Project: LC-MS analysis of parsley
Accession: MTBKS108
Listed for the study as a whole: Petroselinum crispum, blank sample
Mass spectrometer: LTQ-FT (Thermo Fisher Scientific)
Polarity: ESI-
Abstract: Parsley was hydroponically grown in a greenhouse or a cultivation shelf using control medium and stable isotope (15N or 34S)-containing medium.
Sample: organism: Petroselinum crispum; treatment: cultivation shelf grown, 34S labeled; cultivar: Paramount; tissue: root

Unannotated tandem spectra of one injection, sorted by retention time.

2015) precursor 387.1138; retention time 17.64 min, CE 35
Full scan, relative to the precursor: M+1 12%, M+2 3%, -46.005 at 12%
strong (>30%): 341.1497

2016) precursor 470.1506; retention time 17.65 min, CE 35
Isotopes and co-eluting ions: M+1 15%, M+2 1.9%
strong (>30%): 341.1457
medium (5-30%): 342.2590

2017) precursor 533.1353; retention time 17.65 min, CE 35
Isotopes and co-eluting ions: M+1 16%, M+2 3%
strong (>30%): 315.9314 366.1730 435.2101 444.9851
medium (5-30%): 515.6144

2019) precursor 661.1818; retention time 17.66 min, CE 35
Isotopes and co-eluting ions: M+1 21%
strong (>30%): 471.2585 585.4348 629.3198
medium (5-30%): 453.3151 494.3682 513.2605 567.1913 601.3239 619.3175 643.2926

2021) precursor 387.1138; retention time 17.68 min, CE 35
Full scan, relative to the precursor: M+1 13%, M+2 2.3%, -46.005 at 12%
strong (>30%): 341.1585

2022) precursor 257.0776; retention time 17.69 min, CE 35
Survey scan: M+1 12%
strong (>30%): 127.9233

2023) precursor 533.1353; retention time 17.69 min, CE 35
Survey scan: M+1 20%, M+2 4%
strong (>30%): 191.0241 404.2642
medium (5-30%): 323.0291 340.8699 365.8762 418.4355 433.3403 445.9246 451.5175 496.9954

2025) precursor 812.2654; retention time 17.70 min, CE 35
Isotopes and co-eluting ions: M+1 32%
strong (>30%): 469.8957 794.6493
medium (5-30%): 685.9214

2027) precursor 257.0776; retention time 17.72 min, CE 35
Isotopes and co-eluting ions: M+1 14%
strong (>30%): 127.9511

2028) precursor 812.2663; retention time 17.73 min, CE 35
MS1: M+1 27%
strong (>30%): 452.4222 469.9778 470.8649 619.7677 635.7625 678.4460 683.5031 714.2681
medium (5-30%): 395.9349

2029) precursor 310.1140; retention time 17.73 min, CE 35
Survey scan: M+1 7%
strong (>30%): 128.0483
medium (5-30%): 184.0677
weak (<5%): 133.0443 133.9677 181.1856 199.9830 263.9072 266.0511 292.0976

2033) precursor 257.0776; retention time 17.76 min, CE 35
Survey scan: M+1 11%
strong (>30%): 127.9210

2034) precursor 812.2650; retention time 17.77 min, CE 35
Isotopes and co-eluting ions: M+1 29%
strong (>30%): 683.3384 767.8808 781.6243 794.0425
medium (5-30%): 712.0502 776.5209

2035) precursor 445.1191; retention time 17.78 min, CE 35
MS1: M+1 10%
strong (>30%): 315.9623 341.1318 382.7820 426.7980
medium (5-30%): 175.1713 237.0806 295.1629 313.0566 354.9684 398.9605

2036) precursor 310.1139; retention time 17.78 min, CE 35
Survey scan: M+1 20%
strong (>30%): 127.9043
medium (5-30%): 266.1243
weak (<5%): 132.9141 181.0140 184.0448 264.0853 292.1116

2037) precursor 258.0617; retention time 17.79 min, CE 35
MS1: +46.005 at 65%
strong (>30%): 127.9379 128.9431
medium (5-30%): 212.0113 240.0216
weak (<5%): 159.9956 168.0349 196.0710

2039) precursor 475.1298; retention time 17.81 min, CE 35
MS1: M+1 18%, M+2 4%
strong (>30%): 385.1810 457.0060
medium (5-30%): 285.0304 345.8597 370.7155 377.1559 412.9359 427.8911 455.2060 456.3681

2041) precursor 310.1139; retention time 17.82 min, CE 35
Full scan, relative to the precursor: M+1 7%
strong (>30%): 127.9515
weak (<5%): 181.0178 183.9316 200.0054 266.1607

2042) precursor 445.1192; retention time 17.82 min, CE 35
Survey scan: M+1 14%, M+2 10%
strong (>30%): 316.2609 341.0396 401.0881 426.2484 427.1150
medium (5-30%): 294.9402 313.1326 399.1688 402.0755 408.7780

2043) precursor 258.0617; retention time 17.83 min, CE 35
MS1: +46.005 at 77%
strong (>30%): 128.0022 129.0415
medium (5-30%): 212.0196 240.1895
weak (<5%): 196.1366

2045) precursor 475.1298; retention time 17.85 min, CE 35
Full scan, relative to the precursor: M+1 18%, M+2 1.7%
strong (>30%): 341.1772 413.2432 456.4723 457.2575
medium (5-30%): 298.9830 312.9962 343.1382 370.9708 384.9252 403.2016

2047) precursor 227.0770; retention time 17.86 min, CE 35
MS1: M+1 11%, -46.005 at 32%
strong (>30%): 181.0282

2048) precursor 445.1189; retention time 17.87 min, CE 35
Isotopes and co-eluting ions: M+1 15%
strong (>30%): 426.9379
medium (5-30%): 311.1432 315.0947 316.1085 341.0718 355.0180 381.3299 383.2772 399.3316 400.9207

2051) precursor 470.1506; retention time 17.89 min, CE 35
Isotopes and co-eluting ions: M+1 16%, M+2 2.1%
strong (>30%): 341.1989

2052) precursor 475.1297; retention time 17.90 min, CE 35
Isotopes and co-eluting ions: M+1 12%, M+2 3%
strong (>30%): 457.0291
medium (5-30%): 132.9953 345.1222 368.7094 370.8536 376.7809 385.2313 413.0347 430.4154 439.1269

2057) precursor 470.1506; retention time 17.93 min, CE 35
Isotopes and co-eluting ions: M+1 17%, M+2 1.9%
strong (>30%): 341.2253

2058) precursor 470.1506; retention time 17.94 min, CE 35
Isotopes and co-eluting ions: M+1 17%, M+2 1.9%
strong (>30%): 341.1323
medium (5-30%): 342.1617
weak (<5%): 178.9646

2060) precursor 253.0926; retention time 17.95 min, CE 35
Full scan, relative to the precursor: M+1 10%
strong (>30%): 206.9476
medium (5-30%): 161.1478 180.9742
weak (<5%): 165.1095 168.0938 191.0495 192.9963 208.9359 224.9769 236.2017

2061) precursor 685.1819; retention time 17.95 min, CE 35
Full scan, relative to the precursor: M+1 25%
strong (>30%): 625.1916 667.2185
medium (5-30%): 321.2991 343.0936 345.0506 521.3205 538.9984 581.2729
weak (<5%): 556.3784 597.0039

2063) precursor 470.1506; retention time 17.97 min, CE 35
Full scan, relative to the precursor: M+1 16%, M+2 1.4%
strong (>30%): 341.2509
weak (<5%): 178.9900

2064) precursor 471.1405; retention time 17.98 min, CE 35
strong (>30%): 341.1414
medium (5-30%): 342.2215
weak (<5%): 386.9458 425.0945

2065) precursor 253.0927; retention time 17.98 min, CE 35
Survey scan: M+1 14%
strong (>30%): 207.1123
medium (5-30%): 165.0211 209.0392 235.0474
weak (<5%): 133.1062 144.0837 160.8282 181.0341 192.9827 218.2571

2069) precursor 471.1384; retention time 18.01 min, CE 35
strong (>30%): 341.1592
medium (5-30%): 342.2574
weak (<5%): 425.0175

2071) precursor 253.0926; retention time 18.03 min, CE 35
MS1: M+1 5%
strong (>30%): 207.0079
medium (5-30%): 164.9897 179.0056 208.9575 233.1381
weak (<5%): 133.0104 137.0327 224.9474 234.2096 235.1367

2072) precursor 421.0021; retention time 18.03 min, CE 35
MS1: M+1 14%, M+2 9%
strong (>30%): 190.9552
medium (5-30%): 317.1157 403.0570
weak (<5%): 185.0520 289.0563 316.0893 319.0492 332.4114

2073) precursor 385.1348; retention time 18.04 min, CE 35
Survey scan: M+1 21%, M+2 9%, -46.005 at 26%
strong (>30%): 339.2388

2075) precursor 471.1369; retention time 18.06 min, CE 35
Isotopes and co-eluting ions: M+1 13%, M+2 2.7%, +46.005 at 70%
strong (>30%): 341.1842
medium (5-30%): 342.2949 424.8961
weak (<5%): 386.9922

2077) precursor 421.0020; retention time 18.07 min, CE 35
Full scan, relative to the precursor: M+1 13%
strong (>30%): 191.0502
medium (5-30%): 317.0633 403.1754
weak (<5%): 173.0530 291.1517 377.2135

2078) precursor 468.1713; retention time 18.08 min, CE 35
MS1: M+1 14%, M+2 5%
strong (>30%): 339.0031 449.8813
medium (5-30%): 192.1022 305.8734 321.9769 338.1596 369.4183 422.7598 424.2675 434.0807

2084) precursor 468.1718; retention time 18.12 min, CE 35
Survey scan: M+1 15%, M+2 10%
strong (>30%): 339.0317 432.1424 450.1182 450.9648
medium (5-30%): 178.8480 337.1517 394.0844 396.0545 422.0868 424.1545

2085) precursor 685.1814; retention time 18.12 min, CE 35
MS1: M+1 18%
strong (>30%): 625.2287 667.2360
medium (5-30%): 303.1429 321.1459 343.1528 521.1599 539.1434 581.2062
weak (<5%): 239.0404 556.4085

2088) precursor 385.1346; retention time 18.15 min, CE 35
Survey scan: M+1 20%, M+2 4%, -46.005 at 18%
strong (>30%): 339.2461

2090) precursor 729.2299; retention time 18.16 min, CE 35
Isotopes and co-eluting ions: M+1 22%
strong (>30%): 387.0114
medium (5-30%): 484.9238 710.8317

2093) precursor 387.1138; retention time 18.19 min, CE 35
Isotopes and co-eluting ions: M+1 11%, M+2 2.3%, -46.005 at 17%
strong (>30%): 341.1672

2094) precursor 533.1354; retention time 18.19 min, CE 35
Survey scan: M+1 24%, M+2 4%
strong (>30%): 366.1987 471.7563 486.9849 489.0507
medium (5-30%): 344.0139 395.1451 403.9576

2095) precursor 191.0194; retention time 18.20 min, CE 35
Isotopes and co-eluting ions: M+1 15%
strong (>30%): 110.9365
medium (5-30%): 172.9501
weak (<5%): 128.9695 130.9695 146.9358

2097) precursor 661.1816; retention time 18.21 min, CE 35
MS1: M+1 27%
strong (>30%): 471.2957 585.3998 629.2776
medium (5-30%): 495.3182 513.2028 567.1779 601.3690 619.2975 643.1788
weak (<5%): 435.1270

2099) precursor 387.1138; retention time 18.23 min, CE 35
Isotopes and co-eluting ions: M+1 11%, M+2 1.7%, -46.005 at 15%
strong (>30%): 341.1826

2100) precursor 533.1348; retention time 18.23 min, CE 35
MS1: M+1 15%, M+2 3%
strong (>30%): 190.9986 352.0118 399.0667 400.3635 447.4032 453.4393 488.9464
medium (5-30%): 366.0667 514.9959

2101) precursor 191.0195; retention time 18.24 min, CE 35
strong (>30%): 110.9265
medium (5-30%): 172.9204
weak (<5%): 86.9119 128.8853 146.9508

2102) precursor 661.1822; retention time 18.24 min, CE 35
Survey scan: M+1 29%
strong (>30%): 471.2300 585.3030 629.2688
medium (5-30%): 411.3944 513.3270 535.2925 567.3889 601.4000 619.2605 643.2314

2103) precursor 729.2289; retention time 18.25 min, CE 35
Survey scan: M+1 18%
strong (>30%): 387.1163 599.9658
medium (5-30%): 537.0357 539.0570 554.5554 594.9420 682.8066 684.9749

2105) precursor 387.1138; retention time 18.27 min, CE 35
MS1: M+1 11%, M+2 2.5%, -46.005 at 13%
strong (>30%): 341.1419

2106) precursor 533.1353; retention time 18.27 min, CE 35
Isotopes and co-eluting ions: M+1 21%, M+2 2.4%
strong (>30%): 191.0673 310.9277 352.3162 365.9470 396.9591 485.3914 497.4730
medium (5-30%): 362.8420 489.0256

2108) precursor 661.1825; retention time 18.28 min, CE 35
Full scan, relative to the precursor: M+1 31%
strong (>30%): 471.3340 585.4117 629.3516
medium (5-30%): 435.2666 453.2490 513.2049 549.3417 567.3791 601.3630 643.3496

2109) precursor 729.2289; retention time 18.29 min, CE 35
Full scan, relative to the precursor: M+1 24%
strong (>30%): 386.0673 387.0664 560.9498
medium (5-30%): 548.2989

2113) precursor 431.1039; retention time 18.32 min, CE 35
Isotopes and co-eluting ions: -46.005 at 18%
strong (>30%): 341.1325
medium (5-30%): 269.1595 327.1811 359.3297 385.2416 413.2839
weak (<5%): 239.0624 249.1218 251.0681 343.0182

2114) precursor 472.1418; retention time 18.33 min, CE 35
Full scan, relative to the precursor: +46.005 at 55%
strong (>30%): 341.2396 342.1930 343.1722
medium (5-30%): 387.9892 426.0779
weak (<5%): 338.1572 344.0527 348.0880 400.3971 452.9363

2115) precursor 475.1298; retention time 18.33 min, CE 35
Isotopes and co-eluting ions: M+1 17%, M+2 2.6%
strong (>30%): 347.2397 444.2465 457.7522
medium (5-30%): 133.9629 194.0009 272.0153 291.0096 300.0624 345.3481 377.8559

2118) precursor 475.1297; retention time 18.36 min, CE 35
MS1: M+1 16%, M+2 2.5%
strong (>30%): 295.3386 346.8363 458.0177
medium (5-30%): 294.2426 360.0843 385.3844 387.9971 389.2923 403.9066 429.9425
